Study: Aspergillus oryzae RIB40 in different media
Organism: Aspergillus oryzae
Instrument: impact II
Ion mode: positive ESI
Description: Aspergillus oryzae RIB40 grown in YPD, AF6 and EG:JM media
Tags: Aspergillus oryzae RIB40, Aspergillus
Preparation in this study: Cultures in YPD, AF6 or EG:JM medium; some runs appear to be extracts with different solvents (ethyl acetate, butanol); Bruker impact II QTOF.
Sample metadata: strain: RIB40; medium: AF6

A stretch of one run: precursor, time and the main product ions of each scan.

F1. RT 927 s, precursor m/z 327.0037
<pre>
325.2910 = 100
313.2748 = 18
291.2637 = 15
288.8686 = 17
288.0326 = 17
287.8480 = 34
286.2790 = 34
285.8182 = 15
285.2780 = 76
283.8900 = 20
283.8254 = 20
282.2780 = 15
280.8445 = 16
280.0927 = 33
279.0929 = 52
272.0208 = 20
270.0267 = 15
268.2591 = 20
262.8072 = 19
250.9991 = 18
246.8235 = 22
245.8029 = 19
244.8245 = 63
244.7978 = 29
242.7963 = 67
239.2349 = 16
183.0979 = 30
176.9855 = 27
176.9680 = 18
174.9878 = 76
172.1283 = 18
156.0986 = 18
155.1020 = 16
150.9250 = 20
149.9474 = 53
148.9280 = 25
</pre>

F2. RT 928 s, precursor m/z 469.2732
<pre>
341.7763 = 36
318.7919 = 65
294.1988 = 46
293.1801 = 41
291.8414 = 43
290.8221 = 37
280.8382 = 53
279.8268 = 39
276.9403 = 39
275.9540 = 41
274.0657 = 36
271.8421 = 36
266.0741 = 38
261.0152 = 54
256.1236 = 42
255.8289 = 59
251.8638 = 45
241.0850 = 48
240.0777 = 51
226.0641 = 52
226.0010 = 55
218.8620 = 37
214.0600 = 37
212.0446 = 43
211.0403 = 38
210.1029 = 43
194.1115 = 52
190.8693 = 49
184.0160 = 82
174.8718 = 35
171.0009 = 42
169.9992 = 100
161.9830 = 38
155.9816 = 53
154.9972 = 57
142.9536 = 49
</pre>

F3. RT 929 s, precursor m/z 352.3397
<pre>
293.0214 = 30
269.8488 = 27
267.8434 = 38
266.8395 = 29
257.8983 = 27
254.8210 = 26
253.8273 = 37
252.0145 = 28
248.8610 = 27
234.8584 = 31
228.1994 = 27
227.1987 = 70
226.8547 = 27
224.8492 = 64
224.0674 = 28
222.8526 = 100
221.8326 = 26
217.0196 = 26
209.9687 = 27
205.0654 = 31
195.0155 = 27
193.0071 = 27
187.8684 = 54
187.1648 = 25
183.1548 = 25
182.8596 = 29
179.1007 = 36
178.8659 = 32
173.9812 = 32
162.9201 = 37
158.9576 = 43
147.8638 = 25
145.9226 = 29
145.0960 = 27
127.0884 = 26
125.9578 = 30
</pre>

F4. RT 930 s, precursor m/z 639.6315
<pre>
639.6320 = 100
631.1762 = 1
624.4385 = 1
607.4307 = 2
606.4316 = 4
605.4326 = 6
597.6826 = 1
585.7171 = 1
550.1113 = 2
546.7593 = 1
542.8711 = 1
530.6085 = 2
521.8111 = 1
508.3182 = 2
507.3189 = 6
491.8876 = 1
481.7213 = 1
475.9021 = 1
466.9836 = 1
465.8043 = 1
463.7544 = 1
462.7036 = 1
449.2307 = 1
445.7596 = 1
430.8082 = 1
413.7620 = 1
398.8272 = 1
371.3166 = 3
329.3238 = 4
312.3133 = 3
311.3113 = 11
305.9354 = 1
304.2593 = 2
287.2750 = 1
212.9236 = 1
133.0422 = 1
</pre>

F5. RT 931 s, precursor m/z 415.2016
<pre>
413.2671 = 100
411.2532 = 13
408.7103 = 12
397.9106 = 13
396.2098 = 12
388.2096 = 22
378.1984 = 23
376.9136 = 13
375.8165 = 12
374.8831 = 14
374.8427 = 24
373.8616 = 16
371.7817 = 23
371.1079 = 12
371.0723 = 14
370.2002 = 15
361.7643 = 14
358.2013 = 15
337.8059 = 14
336.8105 = 17
311.1621 = 21
309.1715 = 24
297.1436 = 16
286.8610 = 18
271.1526 = 54
262.8532 = 17
245.1241 = 15
239.9721 = 13
237.9354 = 13
212.9415 = 12
211.1412 = 32
209.0992 = 12
199.9727 = 12
194.1107 = 17
172.1272 = 14
149.0198 = 16
</pre>

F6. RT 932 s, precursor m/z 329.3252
<pre>
327.0770 = 35
326.3467 = 30
326.2918 = 43
313.2764 = 45
286.2781 = 28
285.2794 = 38
273.8498 = 28
272.0220 = 27
270.2773 = 52
266.8726 = 26
266.8337 = 35
262.8033 = 57
254.8657 = 42
250.8344 = 36
249.0114 = 26
248.8228 = 36
247.7966 = 30
246.8592 = 55
246.8227 = 84
245.8013 = 30
244.7944 = 76
227.8772 = 46
197.0446 = 28
183.0977 = 29
176.9830 = 26
174.9882 = 48
169.8701 = 28
158.9575 = 44
155.0995 = 28
151.9450 = 27
149.9479 = 100
148.9283 = 69
141.9541 = 46
141.9173 = 26
129.0471 = 24
121.0599 = 40
</pre>

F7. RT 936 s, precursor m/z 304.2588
<pre>
274.9109 = 14
256.8623 = 15
251.1258 = 15
245.8441 = 14
242.2455 = 24
241.9655 = 17
237.8748 = 23
223.0597 = 18
222.8887 = 15
219.8167 = 18
217.8186 = 50
215.8202 = 20
208.8780 = 19
204.9424 = 15
200.8651 = 31
198.8689 = 17
190.9241 = 16
188.9427 = 19
183.8970 = 14
180.8627 = 14
176.9272 = 14
172.8581 = 100
168.8623 = 15
164.8689 = 33
162.8723 = 30
150.1298 = 14
149.9355 = 23
148.9300 = 23
133.9749 = 14
132.9336 = 17
130.9949 = 14
130.9594 = 17
129.9658 = 13
129.8733 = 14
128.8672 = 23
126.9499 = 14
</pre>

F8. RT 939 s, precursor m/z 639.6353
<pre>
639.6333 = 100
607.4280 = 4
606.4329 = 4
605.4286 = 8
561.7184 = 2
529.7011 = 2
527.3367 = 1
526.3268 = 3
510.3212 = 2
509.3171 = 2
508.3227 = 5
507.3175 = 7
485.0897 = 2
481.8702 = 1
471.6505 = 2
458.7243 = 1
440.7346 = 2
406.3252 = 1
405.3259 = 2
387.3100 = 2
375.9230 = 1
372.3192 = 2
371.3145 = 3
365.9239 = 1
330.3226 = 3
329.3230 = 11
324.8591 = 2
312.3129 = 4
311.3128 = 9
304.2624 = 2
282.2768 = 1
270.2667 = 1
233.1241 = 2
225.9214 = 1
213.9521 = 1
133.0449 = 4
</pre>

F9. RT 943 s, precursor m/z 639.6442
<pre>
605.4402 = 15
526.6881 = 13
507.3243 = 20
463.0608 = 17
461.7842 = 14
428.9916 = 16
398.9630 = 17
387.3090 = 13
371.3149 = 17
335.1895 = 19
330.3259 = 46
329.3226 = 100
327.1602 = 15
313.2948 = 38
312.3122 = 23
311.3130 = 54
310.1538 = 18
309.2973 = 20
308.7635 = 20
303.8817 = 13
295.2784 = 29
283.2805 = 14
273.2591 = 24
251.2726 = 13
241.2336 = 22
227.2182 = 13
211.1392 = 17
209.0146 = 21
185.1669 = 14
171.1546 = 19
157.1351 = 35
149.0409 = 30
135.0243 = 20
133.0446 = 35
123.1107 = 14
119.0282 = 35
</pre>

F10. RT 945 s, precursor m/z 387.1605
<pre>
385.3517 = 7
371.1976 = 6
350.0642 = 9
347.1585 = 7
347.0396 = 7
346.0402 = 9
345.1782 = 7
344.8609 = 7
344.1903 = 11
326.8114 = 8
324.8865 = 6
310.1598 = 8
309.0349 = 12
303.8336 = 11
295.8879 = 7
291.8851 = 7
289.0103 = 6
279.1564 = 11
269.8797 = 7
268.1100 = 7
259.1872 = 15
243.1916 = 8
241.1780 = 16
233.9831 = 7
223.0640 = 9
219.1704 = 8
213.1541 = 7
212.8995 = 9
209.9421 = 9
209.8538 = 10
200.9018 = 7
195.1180 = 6
167.0292 = 26
149.0189 = 100
148.0633 = 7
129.0488 = 17
</pre>

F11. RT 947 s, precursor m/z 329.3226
<pre>
290.8921 = 49
270.2773 = 100
267.9930 = 48
262.0019 = 50
251.9036 = 57
251.0661 = 52
245.8860 = 52
244.8733 = 80
243.8626 = 83
243.8421 = 53
232.7683 = 74
230.9942 = 57
225.1097 = 48
220.8404 = 48
216.8834 = 55
212.9856 = 50
210.8740 = 77
208.9255 = 61
204.0211 = 48
200.8326 = 55
199.7929 = 61
195.8881 = 53
194.9240 = 62
181.9649 = 53
181.8827 = 49
174.9689 = 59
165.8669 = 51
164.8664 = 49
163.8365 = 51
162.1303 = 50
158.9563 = 80
141.9510 = 52
139.0711 = 78
130.9552 = 50
127.9741 = 61
107.8998 = 49
</pre>

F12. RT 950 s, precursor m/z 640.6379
<pre>
606.4291 = 18
605.4269 = 34
507.3191 = 18
435.7692 = 17
426.0098 = 13
414.7626 = 16
390.9227 = 17
371.1581 = 14
356.7844 = 13
345.8249 = 14
344.9496 = 14
331.3030 = 20
330.3243 = 27
329.3242 = 100
313.2921 = 23
312.3156 = 56
311.3118 = 85
309.2958 = 19
301.2869 = 14
295.2816 = 13
281.2657 = 16
255.2475 = 29
242.2392 = 14
241.2334 = 22
227.2172 = 20
227.0540 = 18
224.0351 = 14
213.2012 = 23
194.9913 = 36
189.1634 = 17
171.1518 = 47
157.1362 = 32
149.0414 = 34
133.0451 = 32
121.0262 = 17
119.0295 = 33
</pre>

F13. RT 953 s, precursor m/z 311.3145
<pre>
308.1797 = 18
291.8682 = 34
289.8695 = 33
286.8871 = 20
283.8665 = 23
278.2145 = 19
274.0182 = 31
273.8773 = 18
273.8537 = 51
272.8765 = 70
272.0187 = 21
271.8578 = 100
270.0217 = 23
268.0359 = 19
267.0327 = 21
261.8684 = 21
256.2614 = 72
255.8577 = 25
254.8661 = 89
254.2474 = 25
253.8571 = 20
252.8478 = 21
250.8943 = 18
249.8610 = 19
246.8609 = 28
243.8626 = 52
232.0271 = 23
228.8508 = 26
227.8645 = 26
227.8500 = 33
225.8519 = 21
225.0417 = 20
209.8564 = 28
197.9586 = 18
183.0957 = 20
176.9709 = 19
</pre>

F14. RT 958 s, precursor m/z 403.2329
<pre>
388.8442 = 15
382.1916 = 16
378.2105 = 23
366.1776 = 19
365.2111 = 18
361.9087 = 16
360.9307 = 16
360.1853 = 25
359.8867 = 15
357.1812 = 20
356.1869 = 15
355.1884 = 16
347.2031 = 25
341.1652 = 15
339.1662 = 16
338.1727 = 18
337.1693 = 20
333.1738 = 18
324.1603 = 34
323.2217 = 33
323.1566 = 28
321.1581 = 56
319.1607 = 100
319.0606 = 17
317.1432 = 63
310.1557 = 33
293.8231 = 16
282.2781 = 28
256.2603 = 29
250.8608 = 14
225.9672 = 26
225.9259 = 16
218.9371 = 16
208.9265 = 15
185.0765 = 45
162.9665 = 14
</pre>

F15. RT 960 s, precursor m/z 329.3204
<pre>
284.2872 = 79
265.8081 = 57
262.8047 = 55
258.8621 = 61
256.0029 = 54
254.8744 = 80
254.1466 = 62
249.7896 = 67
246.7911 = 49
246.0943 = 52
244.7928 = 63
239.8212 = 52
228.9717 = 49
227.8757 = 79
227.0061 = 52
225.8837 = 55
224.8726 = 78
218.8647 = 52
218.8170 = 62
212.1866 = 48
210.8725 = 100
209.8274 = 48
208.0600 = 65
204.9380 = 48
200.8366 = 97
191.1037 = 49
185.9837 = 81
185.8551 = 51
182.0934 = 48
173.8642 = 53
173.1121 = 65
172.8586 = 85
169.0956 = 57
163.0719 = 52
137.0651 = 53
119.9567 = 53
</pre>

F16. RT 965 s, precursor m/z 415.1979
<pre>
413.2660 = 100
412.1466 = 19
400.4608 = 17
399.9789 = 17
397.2936 = 25
395.1922 = 16
391.2425 = 16
378.9604 = 15
373.7823 = 31
373.1935 = 17
371.1709 = 20
371.0737 = 17
370.8986 = 17
370.2011 = 43
357.7704 = 17
356.2010 = 17
342.7523 = 26
342.0653 = 21
338.1855 = 27
332.7675 = 15
328.1653 = 16
311.1599 = 17
310.1579 = 46
302.8294 = 17
293.8030 = 17
285.8055 = 15
278.9084 = 16
273.1549 = 18
271.1519 = 77
267.7704 = 18
240.9883 = 17
231.9377 = 16
227.9778 = 15
219.0072 = 21
211.1420 = 36
173.0724 = 15
</pre>

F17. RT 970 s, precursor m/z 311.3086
<pre>
267.1309 = 17
265.9870 = 18
256.2627 = 100
249.8295 = 18
234.0204 = 19
228.9662 = 17
227.8805 = 33
227.8478 = 23
226.0546 = 22
215.8638 = 25
210.8868 = 30
209.8250 = 23
208.0959 = 19
205.8812 = 28
201.1826 = 17
198.8312 = 17
197.9652 = 19
194.1127 = 29
190.8965 = 20
189.1612 = 26
186.9875 = 20
182.9709 = 22
181.8583 = 28
175.9595 = 19
173.1693 = 19
169.8631 = 23
168.8633 = 20
165.1220 = 22
164.8697 = 25
160.9833 = 17
154.9248 = 17
147.1002 = 18
145.9242 = 25
144.9167 = 17
136.9875 = 19
124.9279 = 20
</pre>

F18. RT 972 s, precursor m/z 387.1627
<pre>
371.2265 = 9
369.1947 = 8
368.0544 = 6
362.9979 = 9
349.9259 = 7
348.8320 = 9
347.0428 = 7
346.0345 = 11
345.1777 = 6
344.1928 = 10
338.0684 = 6
334.8327 = 7
332.8735 = 8
329.8105 = 6
328.8548 = 7
327.1870 = 8
314.8452 = 7
309.0356 = 6
306.8283 = 6
304.7761 = 9
303.0378 = 8
301.8146 = 6
294.8026 = 6
286.1144 = 6
282.0732 = 7
259.1877 = 13
257.8763 = 7
241.1756 = 16
229.9135 = 7
227.1252 = 9
198.9023 = 9
196.9046 = 11
167.0297 = 67
149.0182 = 100
147.0602 = 18
129.0487 = 16
</pre>

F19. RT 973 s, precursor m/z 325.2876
<pre>
325.2900 = 71
309.1603 = 20
288.8463 = 20
286.2833 = 32
285.2775 = 70
281.8318 = 23
280.0969 = 46
279.3449 = 20
279.0920 = 100
270.2800 = 24
267.2684 = 20
265.9063 = 22
265.8606 = 22
264.8576 = 19
264.7999 = 27
262.8651 = 22
262.8315 = 24
261.8148 = 24
260.8075 = 54
252.8712 = 27
248.1091 = 18
247.2401 = 38
244.7945 = 55
242.8958 = 22
242.8398 = 33
242.7966 = 67
236.9873 = 24
228.8913 = 19
198.8493 = 25
189.1044 = 19
177.1630 = 23
174.9870 = 56
167.9094 = 19
156.1343 = 19
149.9472 = 27
148.9280 = 41
</pre>

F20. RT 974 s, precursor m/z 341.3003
<pre>
327.2953 = 12
327.0789 = 19
326.2935 = 42
325.2915 = 100
323.2776 = 14
321.3136 = 18
319.0562 = 13
303.8403 = 11
302.8184 = 11
301.8377 = 11
299.8438 = 20
298.0549 = 11
297.8855 = 15
297.8408 = 14
295.1927 = 12
290.8543 = 15
284.2925 = 23
283.2824 = 34
282.2784 = 88
278.2454 = 13
266.8434 = 13
265.8539 = 11
265.2508 = 20
264.8424 = 12
258.8498 = 24
256.8557 = 23
255.8292 = 22
250.9984 = 17
247.2395 = 20
212.1958 = 12
174.9874 = 24
172.1277 = 15
166.9370 = 17
160.9612 = 12
158.9559 = 26
156.1328 = 20
</pre>

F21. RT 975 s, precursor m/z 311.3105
<pre>
309.1282 = 20
293.1715 = 22
290.8879 = 28
289.8669 = 32
277.2180 = 37
277.1798 = 21
274.0151 = 23
272.8774 = 52
271.8588 = 50
267.9842 = 24
266.8921 = 21
263.8718 = 22
261.8760 = 22
256.2608 = 100
254.8661 = 57
251.1975 = 29
250.9007 = 19
245.8558 = 44
243.8623 = 65
239.1438 = 22
228.8562 = 21
227.8714 = 23
225.8358 = 23
213.8607 = 22
211.8528 = 19
210.0788 = 21
197.0212 = 32
183.8560 = 19
183.0318 = 19
170.9931 = 26
166.8835 = 20
162.8063 = 20
150.9707 = 19
148.9380 = 18
145.9247 = 20
127.0326 = 18
</pre>

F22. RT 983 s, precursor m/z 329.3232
<pre>
326.3392 = 59
326.2387 = 30
325.2923 = 35
311.3108 = 29
289.0500 = 29
285.2770 = 100
277.8383 = 31
275.2591 = 33
273.8761 = 43
273.8452 = 28
270.2760 = 54
267.8439 = 28
266.8801 = 38
263.0545 = 41
262.8466 = 29
254.8658 = 58
253.9958 = 38
249.2534 = 35
246.8580 = 64
246.8245 = 47
244.8244 = 38
244.7950 = 71
241.8829 = 27
229.1912 = 42
228.2029 = 33
223.0614 = 48
217.8545 = 34
215.0220 = 35
211.9772 = 27
197.7972 = 28
187.1627 = 28
176.9825 = 35
174.9882 = 97
169.8996 = 29
169.1308 = 43
151.9438 = 28
</pre>

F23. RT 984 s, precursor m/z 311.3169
<pre>
283.8853 = 29
268.9078 = 34
256.8968 = 39
256.2608 = 100
254.8667 = 50
250.8637 = 30
243.9649 = 29
241.0589 = 28
239.8571 = 31
237.8756 = 32
232.7650 = 30
232.1185 = 37
228.0889 = 29
227.8038 = 28
225.8028 = 53
220.0230 = 28
219.2075 = 30
218.8645 = 28
210.8858 = 51
210.0985 = 40
209.1154 = 27
207.1357 = 28
204.8980 = 28
199.8706 = 32
191.0344 = 30
182.8806 = 45
181.8596 = 45
171.9976 = 28
170.8631 = 29
168.8611 = 32
163.0024 = 40
155.9803 = 29
135.9394 = 29
135.0722 = 48
132.0622 = 32
113.9578 = 51
</pre>

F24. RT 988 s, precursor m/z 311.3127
<pre>
308.1864 = 12
296.2973 = 11
295.2237 = 11
293.2078 = 15
292.1009 = 11
277.2149 = 53
272.8764 = 20
272.0172 = 18
271.8521 = 12
270.0236 = 17
265.8561 = 11
257.1535 = 19
256.8567 = 14
256.2604 = 100
255.8571 = 14
254.8679 = 79
253.8589 = 17
250.8986 = 11
248.8313 = 13
247.0923 = 10
243.8618 = 21
243.0837 = 13
232.0179 = 11
227.8478 = 16
225.8507 = 36
221.8496 = 16
211.8737 = 15
211.8507 = 14
210.8677 = 11
209.8549 = 27
196.9642 = 12
191.8345 = 12
182.9454 = 14
179.1371 = 19
172.1275 = 11
149.0892 = 10
</pre>

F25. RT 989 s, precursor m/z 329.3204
<pre>
327.2923 = 26
326.2921 = 40
297.2583 = 15
286.2819 = 17
285.2766 = 35
282.2772 = 38
272.8789 = 21
270.2775 = 25
267.8432 = 18
265.2510 = 16
262.8020 = 24
255.8757 = 15
249.8626 = 18
248.8554 = 21
246.8597 = 20
245.8019 = 16
244.8241 = 29
244.7969 = 33
243.8042 = 24
238.8258 = 18
227.8707 = 17
227.8479 = 27
227.1980 = 20
224.9563 = 15
223.1131 = 23
218.8684 = 16
213.0694 = 15
202.9523 = 18
189.1604 = 16
183.0974 = 23
174.9876 = 100
172.1289 = 48
158.9546 = 17
151.9870 = 15
151.9331 = 16
141.9542 = 17
</pre>

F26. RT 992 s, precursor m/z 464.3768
<pre>
443.2365 = 32
425.2244 = 27
423.0125 = 14
420.2175 = 13
414.8140 = 14
413.8071 = 18
399.7852 = 14
398.7142 = 16
385.8096 = 30
384.8991 = 17
384.1962 = 26
373.9302 = 14
370.1179 = 21
340.1993 = 19
339.1956 = 27
338.1896 = 100
328.7843 = 14
310.1592 = 18
304.0435 = 14
294.2016 = 29
293.9036 = 18
292.8013 = 17
291.8633 = 20
288.9128 = 15
288.1262 = 13
286.9720 = 15
269.9406 = 14
267.2560 = 13
262.8548 = 14
256.2590 = 17
254.0932 = 17
242.0483 = 14
241.0785 = 19
240.0761 = 14
185.0145 = 14
181.9389 = 26
</pre>

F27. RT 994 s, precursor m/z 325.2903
<pre>
325.2911 = 71
322.3095 = 17
311.3110 = 18
309.2970 = 16
304.2874 = 14
289.2017 = 24
288.0028 = 14
286.8501 = 14
286.2834 = 19
285.8219 = 21
285.2767 = 62
283.8248 = 30
282.2783 = 33
282.0483 = 14
280.0949 = 38
279.0921 = 100
276.8831 = 24
270.2777 = 15
267.2642 = 30
267.1124 = 16
263.8617 = 13
260.8093 = 16
250.9960 = 21
250.8524 = 14
249.8536 = 15
247.2412 = 17
244.8235 = 20
244.7963 = 16
233.2241 = 15
205.0835 = 14
183.0991 = 15
174.9874 = 64
151.0918 = 20
148.9280 = 17
141.9527 = 14
121.0616 = 14
</pre>

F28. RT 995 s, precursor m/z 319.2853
<pre>
316.2062 = 19
303.8520 = 16
302.1908 = 18
294.1740 = 16
287.9452 = 20
287.8690 = 18
285.1857 = 19
280.0495 = 22
279.0905 = 62
277.9046 = 16
275.8874 = 21
275.8547 = 39
267.9401 = 16
265.9326 = 23
263.2341 = 22
262.8618 = 18
262.0255 = 23
258.0064 = 17
257.8944 = 18
257.2612 = 33
256.2603 = 100
247.8562 = 17
240.0331 = 17
239.8567 = 18
234.8573 = 21
233.1850 = 17
225.0412 = 24
205.0834 = 17
196.9473 = 16
191.9659 = 21
172.1027 = 17
156.1331 = 25
148.9285 = 16
141.9513 = 23
140.9579 = 16
129.1216 = 18
</pre>

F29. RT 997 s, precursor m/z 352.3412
<pre>
310.3426 = 21
301.0819 = 24
291.0229 = 22
289.8536 = 27
280.1294 = 31
277.8605 = 21
267.0776 = 21
266.9244 = 21
261.1820 = 22
259.8896 = 23
252.8245 = 25
239.2151 = 22
234.8333 = 28
227.1969 = 100
211.1415 = 82
207.8754 = 24
207.8373 = 29
204.8267 = 27
200.9357 = 22
199.1834 = 26
196.9645 = 21
194.1105 = 25
193.9981 = 29
183.1499 = 42
180.8586 = 29
178.8625 = 26
175.1468 = 24
173.8618 = 22
172.8578 = 38
154.9522 = 25
145.0937 = 24
139.9204 = 23
138.9813 = 21
134.9577 = 23
127.0878 = 36
113.0788 = 21
</pre>

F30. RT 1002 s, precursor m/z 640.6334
<pre>
640.6343 = 100
625.7256 = 3
624.7327 = 2
623.4388 = 5
607.4346 = 4
606.4298 = 10
605.4298 = 16
564.9285 = 2
559.6514 = 2
550.2620 = 2
542.7957 = 2
525.3324 = 3
518.0402 = 3
509.3121 = 4
508.8147 = 2
508.3207 = 6
507.3211 = 9
499.0982 = 2
458.8830 = 2
413.7302 = 3
413.2644 = 3
405.3228 = 6
387.3171 = 4
386.0500 = 2
385.9784 = 2
373.3186 = 3
371.3131 = 4
349.8130 = 2
347.3361 = 2
333.0589 = 2
330.3243 = 3
329.3230 = 16
311.3120 = 27
311.1623 = 2
274.8767 = 2
211.1421 = 3
</pre>

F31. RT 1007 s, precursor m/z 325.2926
<pre>
297.2576 = 36
284.2974 = 40
280.0932 = 76
279.0926 = 100
244.7968 = 38
241.8579 = 47
235.9928 = 43
232.8939 = 34
228.8880 = 34
225.8033 = 36
218.8646 = 55
218.8438 = 62
217.9979 = 37
216.8469 = 33
214.9762 = 39
208.8391 = 35
208.1009 = 33
207.8822 = 44
204.8784 = 35
202.0442 = 35
201.0426 = 77
200.8571 = 35
192.8332 = 47
192.0955 = 43
190.8674 = 59
190.8358 = 50
186.9572 = 34
177.8652 = 38
176.9836 = 41
171.8733 = 61
166.9619 = 35
164.8269 = 55
164.0123 = 34
162.8288 = 40
147.9360 = 35
117.0658 = 35
</pre>

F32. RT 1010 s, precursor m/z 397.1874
<pre>
394.3023 = 27
393.2949 = 33
357.0676 = 31
356.2076 = 24
356.0663 = 25
355.2104 = 22
353.2008 = 22
338.1897 = 48
337.1741 = 29
336.1972 = 23
335.1881 = 36
333.1723 = 23
331.0411 = 23
329.1778 = 40
319.9851 = 26
319.1602 = 73
318.8910 = 27
318.8021 = 29
317.1442 = 55
315.7921 = 27
315.1593 = 42
313.1680 = 39
311.1640 = 73
310.1580 = 83
279.2161 = 22
254.0942 = 36
250.0269 = 26
240.0798 = 41
231.0054 = 24
228.2308 = 29
226.0638 = 24
212.0468 = 30
195.1185 = 100
172.9502 = 29
169.9975 = 29
141.9534 = 25
</pre>

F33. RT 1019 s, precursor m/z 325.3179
<pre>
287.8686 = 20
284.2874 = 20
283.2594 = 20
279.0918 = 100
250.8707 = 22
249.8318 = 20
247.8372 = 25
236.8904 = 19
235.9949 = 20
228.8336 = 24
226.0104 = 21
218.8658 = 23
218.8423 = 19
215.0793 = 22
211.8703 = 20
209.1133 = 30
206.1016 = 24
202.8288 = 24
201.8595 = 21
197.9363 = 24
197.1012 = 19
190.8341 = 19
188.9006 = 21
180.0607 = 22
177.8652 = 30
171.0697 = 20
170.1116 = 19
163.1422 = 24
161.9696 = 23
145.9605 = 25
142.1171 = 21
140.9612 = 19
136.9017 = 22
135.1113 = 25
133.9383 = 20
121.0197 = 21
</pre>

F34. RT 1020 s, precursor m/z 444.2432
<pre>
442.3020 = 37
419.1976 = 45
405.1777 = 33
393.8062 = 32
356.1994 = 42
344.1965 = 41
343.9778 = 38
336.1756 = 34
335.8503 = 43
335.1871 = 46
331.8930 = 35
330.8485 = 36
313.2080 = 32
310.1562 = 100
308.1402 = 35
298.9913 = 32
290.8279 = 34
289.1283 = 34
288.8607 = 33
280.8639 = 38
275.8731 = 34
270.8538 = 35
265.1717 = 42
252.0287 = 38
249.9972 = 33
247.9792 = 43
246.9274 = 32
240.0772 = 54
214.9850 = 39
212.0441 = 59
211.8596 = 39
211.1392 = 40
167.0292 = 45
149.9347 = 53
149.0192 = 62
134.0475 = 34
</pre>
